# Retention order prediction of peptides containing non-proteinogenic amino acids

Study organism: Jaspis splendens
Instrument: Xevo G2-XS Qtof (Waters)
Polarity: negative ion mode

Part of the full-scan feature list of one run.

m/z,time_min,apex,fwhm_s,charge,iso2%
199.850,12.18,5.2e2,1,-,-
102.933,12.18,4.8e2,1,-,-
182.989,12.19,5.0e2,3,-,-
145.924,12.19,4.0e2,1,-,-
125.932,12.19,3.3e2,1,-,-
202.862,12.19,3.2e2,1,-,-
112.983,12.19,2.9e2,1,-,-
234.817,12.19,5.8e2,1,-,-
179.000,12.19,3.5e2,2,-,-
198.867,12.19,3.1e2,1,-,-
228.854,12.19,5.2e2,0,-,-
637.153,12.19,4.8e2,1,-,-
184.867,12.20,4.3e2,2,-,-
199.852,12.20,3.9e2,1,-,-
102.936,12.21,4.4e2,1,-,-
925.233,12.21,2.7e2,1,-,-
117.019,12.21,3.0e2,1,-,-
112.984,12.21,4.1e2,1,-,-
713.183,12.21,3.3e2,2,-,-
199.850,12.22,4.3e2,1,-,-
145.933,12.22,3.6e2,1,-,-
117.935,12.23,3.1e2,1,-,-
98.936,12.23,4.4e2,1,-,-
182.992,12.23,5.7e2,1,-,-
134.895,12.24,3.6e2,1,-,-
102.930,12.24,4.8e2,2,-,-
184.862,12.24,4.4e2,0,-,-
234.819,12.24,5.0e2,1,-,-
187.943,12.25,4.6e2,1,-,-
112.987,12.25,5.2e2,1,-,-
228.854,12.25,5.0e2,3,-,-
199.853,12.25,4.2e2,1,-,-
106.044,12.25,3.1e2,1,-,-
713.190,12.25,2.7e2,1,1,-
187.940,12.26,2.7e2,1,-,-
637.148,12.26,4.2e2,1,-,-
199.866,12.26,3.6e2,1,-,-
145.923,12.26,3.2e2,0,-,-
99.935,12.26,3.0e2,2,-,-
234.824,12.27,5.8e2,0,-,-
